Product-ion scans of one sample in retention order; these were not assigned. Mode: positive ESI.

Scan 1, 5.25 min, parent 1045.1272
mz,intensity
383.3273,7
401.3382,18
402.3453,6
441.3342,7
463.2869,7
481.2963,100
482.3012,35
483.2975,10
499.3061,8
517.3160,18
518.3215,5
521.2910,15
539.3026,40
540.3038,13

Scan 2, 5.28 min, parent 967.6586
mz,intensity
215.1806,4
365.3179,11
383.3311,28
384.3326,8
396.3180,5
401.3404,74
402.3442,22
403.3510,4
414.3350,5
463.2878,18
464.2864,7
481.2970,100
482.3009,32
483.2976,8

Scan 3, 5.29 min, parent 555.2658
mz,intensity
190.9532,5
215.1813,6
239.1953,4
283.2407,3
401.3385,6
457.2977,10
475.3264,3
519.2437,26
520.2549,14
521.2285,4
537.2525,41
538.2610,15
539.2404,5
555.2662,100

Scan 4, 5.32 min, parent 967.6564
mz,intensity
201.1623,7
215.1751,6
365.3151,9
383.3289,29
384.3367,8
401.3386,75
402.3420,25
463.2829,20
464.2919,9
481.2978,100
482.2431,7
482.3047,30
483.2722,6
483.3034,8

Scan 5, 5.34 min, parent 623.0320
mz,intensity
289.9444,7
331.9522,10
351.9590,9
393.9701,21
413.9788,15
415.9722,12
455.9863,20
457.9858,7
475.9931,22
477.9898,38
540.0059,100
541.0043,11
558.0186,36
623.0323,95

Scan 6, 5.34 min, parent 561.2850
mz,intensity
142.8992,2
142.9376,34
147.0964,1
148.0009,1
161.1331,2
201.1635,2
217.1927,1
255.2127,1
367.3069,2
379.3053,2
413.2607,1
505.2924,3
526.2925,3
561.2828,100

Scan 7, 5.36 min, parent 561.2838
mz,intensity
142.8979,1
142.9375,35
143.9345,1
160.9498,3
175.1464,1
189.1732,1
215.1784,1
255.2168,2
365.3213,2
383.3314,1
441.3474,1
526.2861,1
559.2772,2
561.2812,100

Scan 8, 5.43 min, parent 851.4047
mz,intensity
301.1417,4
413.2642,26
414.2727,11
415.2057,2
437.1935,100
438.1273,3
438.1977,23
439.2035,4

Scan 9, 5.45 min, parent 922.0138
mz,intensity
184.0668,7
199.1452,6
394.9229,6
421.2344,6
437.2020,6
455.3227,5
473.3199,16
474.3221,8
561.3002,16
562.2849,6
581.3185,6
602.3143,6
790.0019,5
922.0110,100

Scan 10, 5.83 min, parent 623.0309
mz,intensity
289.9423,8
291.9372,8
331.9514,12
351.9599,8
393.9708,21
413.9757,13
415.9668,14
455.9905,16
475.9900,23
477.9876,40
540.0037,100
541.0032,14
558.0142,29
623.0308,96

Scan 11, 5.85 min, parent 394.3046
mz,intensity
95.0801,4
109.1012,3
115.0489,5
149.0229,55
150.0275,26
151.0284,2
167.0336,4
168.0419,3
252.2662,62
253.2660,6
348.2945,7
349.3028,3
366.2878,3
394.3029,100

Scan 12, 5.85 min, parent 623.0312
mz,intensity
289.9468,11
331.9539,11
351.9614,8
353.9550,7
393.9702,21
413.9775,14
415.9695,12
455.9863,17
475.9938,27
477.9881,37
540.0051,93
541.0105,13
558.0139,25
623.0314,100

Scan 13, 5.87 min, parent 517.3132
mz,intensity
104.1078,31
146.9805,35
184.0759,8
203.1777,5
215.1782,8
243.2130,5
313.2726,31
314.2750,7
383.3319,11
401.3425,7
459.1673,7
459.2457,100
460.1968,5
460.2473,25

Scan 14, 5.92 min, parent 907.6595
mz,intensity
301.1403,5
413.2631,100
414.2715,24
415.2479,3
415.2837,3
475.2609,2
517.3831,19
518.3271,3
518.3874,5

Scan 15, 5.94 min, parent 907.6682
mz,intensity
184.0727,5
287.1867,2
413.1975,9
413.2638,100
414.1910,3
414.2688,28
415.2424,2
415.2775,6
517.3212,2
517.3913,14
518.3210,3
518.4053,5
544.3312,2
561.2763,2

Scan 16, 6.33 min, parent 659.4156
mz,intensity
159.0870,8
184.0727,30
217.0341,15
218.0331,6
319.2292,5
413.2606,5
465.3608,10
481.2921,5
481.3517,5
483.2611,6
483.3790,100
484.2988,5
484.3857,44
485.3908,12

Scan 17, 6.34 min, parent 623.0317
mz,intensity
289.9447,6
331.9543,7
351.9554,12
393.9700,22
413.9695,17
415.9733,15
455.9870,24
457.9827,8
475.9959,18
477.9872,42
540.0065,99
541.0068,12
558.0199,31
623.0355,100

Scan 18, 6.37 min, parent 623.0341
mz,intensity
331.9534,13
351.9599,12
393.9702,21
411.9768,7
413.9735,18
415.9701,16
455.9838,16
457.9866,9
475.9915,25
477.9914,37
540.0041,99
541.0057,13
558.0151,35
623.0355,100

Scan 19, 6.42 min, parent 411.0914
mz,intensity
169.0524,2
171.0042,3
184.0727,3
189.0198,7
225.0278,4
225.0570,4
227.0381,9
228.0312,2
301.0435,2
301.0621,3
301.1415,12
302.1396,2
357.2256,1
411.0916,100

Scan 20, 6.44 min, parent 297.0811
mz,intensity
225.0425,48
226.0393,9
227.0381,8
248.9932,7
265.0199,16
266.9970,44
268.0008,11
268.9867,12
279.0707,13
281.0537,13
282.0532,6
283.0273,100
284.0319,21
285.0193,11

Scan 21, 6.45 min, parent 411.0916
mz,intensity
169.0510,4
171.0054,2
184.0728,8
189.0120,10
225.0557,3
226.0441,2
227.0421,7
228.0549,3
264.2632,5
267.0204,2
301.0460,6
301.1392,13
302.0402,3
411.0907,100

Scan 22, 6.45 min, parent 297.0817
mz,intensity
111.0697,7
183.1369,22
198.1167,7
225.0429,41
226.0439,15
265.0169,17
266.9996,64
268.0021,21
268.9768,10
279.0760,43
281.0522,12
283.0293,100
284.0292,23
285.0324,17

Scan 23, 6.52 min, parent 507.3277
mz,intensity
104.1053,3
127.0283,2
134.9592,2
171.0714,3
174.0685,2
184.0760,11
188.0725,2
232.0927,2
259.1183,2
287.2011,2
367.3456,2
381.1877,3
382.1848,2
507.3282,100

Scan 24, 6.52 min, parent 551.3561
mz,intensity
104.1066,13
111.0475,3
124.9948,3
140.0661,5
184.0737,66
185.0696,6
194.9984,4
207.9927,4
208.9960,3
341.3077,5
367.2952,3
495.2212,3
534.3791,4
551.3557,100

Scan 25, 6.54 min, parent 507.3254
mz,intensity
104.1058,31
124.9998,11
126.0234,4
143.1035,3
146.9841,3
184.0724,51
240.0983,3
250.1488,3
287.1548,3
303.1429,3
369.3379,3
381.1936,3
419.2479,3
507.3252,100

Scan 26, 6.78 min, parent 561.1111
mz,intensity
138.0809,5
140.0692,9
142.9417,8
184.0719,11
247.0764,4
313.2735,5
314.9425,6
367.2702,5
455.9798,5
561.1140,100

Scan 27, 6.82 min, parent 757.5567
mz,intensity
184.0729,100
185.0767,3
367.2803,66
368.2146,2
368.2831,12
369.2848,2
413.2654,2

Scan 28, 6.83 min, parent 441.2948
mz,intensity
108.9514,9
109.1038,10
119.0811,6
126.0191,6
147.1101,7
161.1017,6
175.1200,6
236.0292,6
439.3190,9
441.2917,100

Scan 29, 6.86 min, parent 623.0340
mz,intensity
329.9555,7
331.9521,8
351.9652,11
393.9717,24
413.9757,13
415.9732,14
455.9879,24
457.9764,9
475.9913,24
477.9872,35
540.0059,100
541.0060,10
558.0150,31
623.0307,70

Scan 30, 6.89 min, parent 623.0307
mz,intensity
184.0752,8
331.9561,14
351.9586,8
393.9709,29
413.9747,18
415.9720,15
455.9846,18
457.9855,7
475.9967,20
477.9896,40
540.0040,100
541.0015,9
558.0152,32
623.0308,76

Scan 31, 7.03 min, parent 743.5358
mz,intensity
184.0730,58
185.0717,3
189.0169,4
200.9560,3
226.9465,3
301.1412,21
302.1443,3
353.2665,3
413.1618,5
413.2635,100
414.1768,3
414.2662,28
415.2742,4
605.5272,3

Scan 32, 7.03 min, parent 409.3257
mz,intensity
125.0032,9
149.0236,7
179.0067,5
184.0741,100
185.0534,5
202.0792,5
264.2680,82
301.1207,5
368.4039,6
409.3295,26

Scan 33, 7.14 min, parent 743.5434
mz,intensity
184.0737,28
185.0775,3
189.0093,2
301.1365,15
302.1392,3
353.2625,5
413.2616,100
414.1852,2
414.2675,27
415.2697,4
431.2741,2

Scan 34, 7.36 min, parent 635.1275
mz,intensity
104.1090,4
132.1433,3
159.1518,3
184.0712,29
204.0889,3
264.2802,3
274.9790,3
292.1922,4
299.1373,3
300.0584,4
319.2409,3
413.2642,6
633.3946,3
635.1304,100

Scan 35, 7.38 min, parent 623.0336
mz,intensity
290.9247,7
331.9493,13
351.9589,10
393.9639,23
413.9784,13
415.9718,14
455.9905,17
457.9779,8
475.9927,28
477.9819,36
540.0065,100
541.0060,14
558.0137,29
623.0328,85

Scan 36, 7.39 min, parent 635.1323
mz,intensity
142.9471,5
184.0728,35
198.0405,6
219.1758,16
264.2598,8
264.2868,8
351.1864,6
414.2633,8
633.3586,7
635.1227,100

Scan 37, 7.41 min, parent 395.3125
mz,intensity
108.0866,3
149.0224,10
150.0079,6
150.0324,7
157.0881,3
184.0523,4
184.0744,16
255.2908,3
264.2666,10
395.3093,100

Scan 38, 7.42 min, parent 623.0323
mz,intensity
289.9425,7
331.9543,15
351.9581,10
393.9708,23
413.9792,16
415.9713,23
455.9873,22
475.9915,28
477.9915,51
478.9872,7
540.0051,100
541.0109,14
558.0121,35
623.0315,92

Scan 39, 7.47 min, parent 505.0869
mz,intensity
150.0465,9
167.0558,82
184.0713,21
301.2135,14
400.9852,21
401.9816,15
402.9609,11
403.9610,10
418.9965,100
419.9966,37
420.9962,18
421.9836,14
437.2204,8
502.3594,9

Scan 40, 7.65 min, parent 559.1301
mz,intensity
223.0627,1
224.0650,1
225.0477,1
226.0443,1
227.0421,1
284.9930,1
299.0623,1
300.0640,1
301.0426,1
301.0621,1
355.0573,1
356.0551,1
357.0672,2
559.1297,100

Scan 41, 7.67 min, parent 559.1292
mz,intensity
167.0518,1
184.0704,1
223.0432,1
223.0664,1
224.0660,1
225.0618,1
226.0500,1
227.0342,1
299.0672,1
300.0567,1
301.0567,1
355.0636,1
357.0615,1
559.1298,100

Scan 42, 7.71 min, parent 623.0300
mz,intensity
184.0748,13
331.9547,11
351.9592,8
353.9529,9
393.9700,27
413.9738,19
415.9753,14
455.9889,21
475.9896,17
477.9848,39
540.0076,100
541.0106,13
558.0137,32
623.0319,76

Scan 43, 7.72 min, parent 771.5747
mz,intensity
184.0730,100
185.0773,4
301.1386,8
381.2939,3
413.2636,57
414.2678,16

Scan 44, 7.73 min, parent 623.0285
mz,intensity
289.9393,9
331.9544,15
351.9606,11
393.9694,25
413.9737,17
415.9709,12
455.9874,18
475.9921,28
477.9878,50
539.9343,16
540.0050,96
541.0008,15
558.0205,32
623.0330,100

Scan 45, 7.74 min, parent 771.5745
mz,intensity
184.0720,100
185.0770,5
301.1399,7
413.2631,41
414.2629,11
415.2658,2

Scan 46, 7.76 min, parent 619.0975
mz,intensity
184.0726,7
329.9517,10
353.9561,7
393.9715,14
413.9737,17
415.9726,13
455.9860,15
457.9824,9
475.9962,17
477.9825,34
540.0013,73
541.0109,7
558.0115,29
619.0964,100

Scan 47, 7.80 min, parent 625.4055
mz,intensity
184.0723,8
199.0207,5
217.0299,13
351.9598,6
393.9686,10
413.9688,6
449.3714,9
455.9895,6
475.9908,6
477.9865,8
540.0057,18
558.0265,6
622.0300,100
623.0358,40

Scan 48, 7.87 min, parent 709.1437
mz,intensity
149.0153,5
184.0719,100
200.9512,6
227.0527,4
251.1601,5
297.0835,5
317.0434,5
319.0978,4
413.2660,5
414.2823,6
709.1392,100

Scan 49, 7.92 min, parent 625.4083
mz,intensity
199.0220,23
217.0309,21
393.9738,7
413.9701,6
449.3740,37
450.3745,13
455.9858,5
475.9983,5
477.9904,8
540.0077,19
541.0093,5
621.8901,5
622.0281,100
623.0356,34

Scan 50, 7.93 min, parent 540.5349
mz,intensity
102.0901,12
134.9846,6
140.0683,6
184.0736,5
200.9547,9
256.2591,100
257.2005,5
257.2650,20
274.2792,9
283.2639,33
284.2929,45
285.2899,8
311.2931,88
312.2973,18

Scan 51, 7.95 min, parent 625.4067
mz,intensity
199.0212,18
217.0348,27
331.9524,6
393.9726,7
415.9687,5
449.3658,33
450.3777,13
455.9898,7
477.9907,11
540.0033,16
541.0090,7
558.0160,11
622.0298,100
623.0329,32

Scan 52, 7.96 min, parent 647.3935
mz,intensity
116.9893,6
131.0090,6
136.0092,6
158.9168,5
164.9194,6
184.0728,28
193.0037,5
220.9981,10
236.9945,23
413.2595,6
426.6707,6
629.3795,6
647.3873,100

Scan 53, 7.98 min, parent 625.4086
mz,intensity
184.0696,4
199.0213,6
217.0298,5
393.9643,5
413.9603,4
449.3760,10
475.9865,4
476.9938,4
477.9901,8
540.0059,14
541.0113,5
557.9904,5
622.0311,100
623.0317,38

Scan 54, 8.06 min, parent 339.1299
mz,intensity
98.9834,2
184.0729,7
239.0590,2
259.0675,6
264.0464,4
277.0674,2
279.0704,100
280.0767,14
297.0801,62
298.0812,12

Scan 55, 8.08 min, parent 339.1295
mz,intensity
184.0759,3
236.2279,2
257.0756,3
264.0473,5
264.2649,4
278.9813,3
279.0739,100
280.0762,14
296.9656,3
297.0802,62
298.0854,11

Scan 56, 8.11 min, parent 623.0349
mz,intensity
393.9669,20
413.9742,14
415.9670,16
455.9876,18
457.9717,10
475.9932,17
477.9394,10
477.9944,34
540.0059,100
541.0001,10
558.0218,34
620.1016,13
621.0986,9
623.0345,88

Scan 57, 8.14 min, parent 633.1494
mz,intensity
158.9688,1
184.0727,2
223.0665,1
224.0590,1
225.0406,1
226.9509,1
274.1027,1
355.0671,1
356.0649,1
357.0677,1
358.0676,1
360.0275,1
633.1504,100

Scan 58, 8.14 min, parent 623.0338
mz,intensity
371.9705,8
373.9635,9
393.9692,26
413.9737,15
415.9412,11
415.9722,9
455.9886,15
475.9911,21
477.9911,38
540.0054,100
541.0173,11
557.9517,10
558.0143,29
623.0362,84

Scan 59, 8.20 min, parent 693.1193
mz,intensity
158.9654,1
164.9332,1
184.0366,1
184.0737,9
216.9223,1
225.0470,1
226.9468,1
301.1485,1
305.2122,1
413.2502,1
413.2821,2
420.0103,1
490.9187,1
693.1177,100

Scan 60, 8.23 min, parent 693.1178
mz,intensity
128.9540,3
149.0502,2
158.9628,4
184.0712,47
185.0707,6
216.9248,2
226.9498,6
270.9807,2
286.9676,3
301.0843,4
301.1261,4
367.3281,3
413.2692,3
693.1141,100

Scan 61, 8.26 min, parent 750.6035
mz,intensity
184.0730,8
189.0187,3
301.1408,15
302.1427,3
413.2635,100
414.2676,28
415.2739,5

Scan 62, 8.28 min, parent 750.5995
mz,intensity
184.0734,14
189.0157,2
301.1405,13
302.1435,3
413.2634,100
414.2671,29
415.2693,3

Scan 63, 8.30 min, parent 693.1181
mz,intensity
98.9796,1
124.9966,2
184.0713,39
184.8912,1
185.0788,6
186.0780,3
226.9516,4
239.0052,1
299.0695,2
301.1482,1
360.3220,4
413.2589,2
689.5013,2
693.1148,100

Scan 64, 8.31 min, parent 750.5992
mz,intensity
146.9857,3
184.0742,37
185.0798,8
189.0174,2
200.9550,3
301.1363,13
302.1459,2
413.1769,3
413.2634,100
414.2693,26
415.2684,5

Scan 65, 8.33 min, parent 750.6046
mz,intensity
171.0112,2
184.0723,25
185.0747,4
189.0150,4
301.1390,19
302.1358,2
310.3065,2
413.1312,2
413.2664,100
414.2712,27
415.2656,4

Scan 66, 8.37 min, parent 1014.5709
mz,intensity
146.9767,36
184.0742,26
206.0598,9
472.8967,8
606.5457,7
627.5338,14
628.5366,10
751.5185,23
752.4505,9
752.5095,17
810.6010,100
811.4991,9
811.6094,35
812.6033,10

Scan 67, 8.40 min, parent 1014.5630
mz,intensity
146.9816,20
184.0623,12
226.9432,10
514.8825,10
627.5231,12
751.4518,9
751.5209,23
752.5260,16
809.6571,13
810.5168,24
810.6030,100
811.5969,42
812.6180,19
878.5308,8

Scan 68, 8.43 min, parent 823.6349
mz,intensity
146.9803,23
184.0739,100
186.0770,6
226.9530,10
627.5293,7
751.4954,11
753.5366,6
764.5795,7
765.6097,7
776.5976,13
777.5850,7
810.6043,27
811.5969,10
812.6152,8

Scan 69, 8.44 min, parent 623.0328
mz,intensity
226.9542,12
289.9414,10
331.9547,16
351.9576,14
393.9695,33
413.9764,20
415.9776,17
455.9809,30
475.9934,23
477.9783,35
540.0031,100
540.9981,14
558.0190,31
623.0334,64

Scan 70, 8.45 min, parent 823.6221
mz,intensity
146.9782,19
184.0731,100
185.0722,6
226.9463,10
429.2325,7
437.1919,6
626.8913,7
751.5176,14
765.5389,10
776.5918,8
810.5839,18
810.6310,15
811.5815,10
813.6030,6

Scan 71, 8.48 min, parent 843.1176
mz,intensity
146.9828,15
184.0728,100
185.0749,4
200.9543,2
362.9274,2
413.2590,3
605.5451,5
657.5630,4
751.5158,4
782.5849,4
810.5922,8
811.5623,2
839.6245,3
843.1227,10

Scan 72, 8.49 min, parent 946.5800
mz,intensity
146.9807,80
184.0700,18
200.9542,13
226.9466,9
605.5385,18
605.5844,11
627.5401,36
628.5233,20
751.5244,57
752.5464,18
810.6003,100
811.5108,15
811.5867,25
812.6113,22

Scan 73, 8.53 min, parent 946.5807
mz,intensity
146.9807,54
184.0749,32
200.9446,11
336.9169,9
605.5546,14
627.5329,37
628.5482,9
751.5231,50
752.4798,13
752.5364,23
810.5941,100
811.5960,51
812.6065,38
812.6752,10

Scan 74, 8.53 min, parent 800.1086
mz,intensity
146.9823,7
184.0736,100
185.0760,6
196.0747,3
301.1407,2
413.2632,68
414.2684,13
454.2982,2
605.5411,2
627.5207,4
751.5374,3
788.6146,4

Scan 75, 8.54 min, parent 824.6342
mz,intensity
146.9781,15
158.9673,11
184.0738,100
185.0767,11
413.2617,15
627.5448,14
751.5294,9
762.5605,7
763.4795,8
778.6174,8
810.6099,34
811.6003,34
812.6088,11
822.6132,8

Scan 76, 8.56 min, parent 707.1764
mz,intensity
184.0743,1
200.9582,2
226.9491,1
286.0105,1
299.0671,1
357.0662,1
359.0109,1
374.0792,1
413.2804,1
707.1688,100

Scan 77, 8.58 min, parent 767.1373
mz,intensity
125.0022,1
167.0490,1
184.0728,13
185.0761,3
226.9515,1
300.0719,1
360.0259,1
413.2554,1
476.0044,1
707.1656,1
709.1722,1
764.5880,1
765.5567,1
767.1354,100

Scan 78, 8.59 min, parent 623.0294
mz,intensity
289.9490,17
331.9528,23
351.9612,16
352.9570,13
393.9630,42
413.9852,20
415.9702,16
455.9943,25
475.9860,25
477.9915,53
539.9386,20
540.0065,100
558.0162,33
623.0339,97

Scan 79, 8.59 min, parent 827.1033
mz,intensity
146.9790,22
184.0721,100
185.0794,11
207.0151,6
626.6026,6
627.5395,12
628.5398,7
640.6146,6
641.5064,6
652.6119,6
765.5049,6
810.5626,6
811.6208,13
827.1015,37

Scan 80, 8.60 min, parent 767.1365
mz,intensity
158.9630,1
167.0562,1
184.0729,20
185.0765,4
200.9471,1
225.0625,2
226.9228,1
226.9539,2
302.0614,1
413.2763,1
561.2867,1
764.5513,1
765.5573,1
767.1351,100

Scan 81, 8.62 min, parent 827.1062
mz,intensity
146.9796,41
162.9532,7
184.0720,100
185.0776,5
413.2594,7
437.1585,6
437.2020,12
441.2903,6
640.5848,10
655.5945,5
751.5278,7
810.6047,15
824.6189,5
827.1078,55

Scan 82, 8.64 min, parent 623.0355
mz,intensity
311.9510,16
331.9478,13
351.9677,17
353.9555,13
393.9730,33
395.9634,15
413.9797,20
415.9747,14
455.9906,30
475.9450,13
477.9898,62
540.0041,89
558.0176,39
623.0289,100

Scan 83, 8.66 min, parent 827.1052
mz,intensity
146.9803,31
184.0710,77
216.9284,9
226.9538,11
284.9106,6
413.2646,9
420.8984,6
437.2046,8
627.5349,10
765.5224,6
766.5452,7
779.6092,6
810.5962,9
827.1038,100

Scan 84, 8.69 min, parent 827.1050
mz,intensity
146.9802,25
184.0736,92
226.9484,16
420.8918,11
437.1935,13
627.5249,15
628.5422,7
652.5936,8
655.5605,7
751.5308,10
778.6252,11
779.6194,10
810.6079,12
827.1043,100

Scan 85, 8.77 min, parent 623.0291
mz,intensity
289.9418,14
331.9528,23
391.9608,12
393.9703,15
413.9795,19
455.9712,21
457.9872,13
475.9771,26
475.9990,23
477.9868,47
539.9200,13
540.0056,89
558.0138,37
623.0295,100

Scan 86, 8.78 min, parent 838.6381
mz,intensity
146.9798,61
184.0723,100
226.9436,17
652.6073,27
653.5627,18
653.6026,22
654.6110,50
655.5470,30
656.5739,18
776.5808,19
778.6044,46
779.5563,31
779.6068,30
780.5421,18

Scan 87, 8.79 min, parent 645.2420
mz,intensity
134.9929,7
142.9401,22
164.9192,100
166.9161,8
216.9214,6
232.9050,34
310.9282,5
371.1686,7

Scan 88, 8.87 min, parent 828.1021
mz,intensity
146.9823,33
158.9585,13
184.0751,100
200.9519,14
216.9216,11
226.9507,29
232.9064,10
305.9784,13
320.8550,9
437.1801,11
643.4587,12
643.4908,20
644.4698,8
768.4902,9

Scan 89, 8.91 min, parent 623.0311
mz,intensity
216.9317,17
226.9451,17
289.9430,16
393.9606,32
413.9820,14
415.9716,17
455.9830,24
457.9837,14
475.9931,18
477.9866,37
540.0082,94
540.9965,16
558.0139,34
623.0288,100

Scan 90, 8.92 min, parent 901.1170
mz,intensity
184.0750,4
226.9462,10
232.9123,4
270.9619,4
413.2514,3
446.9043,5
652.5676,6
653.5950,4
776.5859,6
778.5332,4
810.5900,4
835.6296,5
835.6807,7
901.1286,100

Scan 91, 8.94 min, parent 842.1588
mz,intensity
146.9782,12
184.0712,15
200.9497,4
226.9472,12
362.9367,3
413.2680,7
414.2679,3
655.5765,4
655.6348,3
779.5540,6
780.5699,4
838.6381,6
839.6201,5
842.1581,100

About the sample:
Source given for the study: animalia
MS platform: maXis
Preparation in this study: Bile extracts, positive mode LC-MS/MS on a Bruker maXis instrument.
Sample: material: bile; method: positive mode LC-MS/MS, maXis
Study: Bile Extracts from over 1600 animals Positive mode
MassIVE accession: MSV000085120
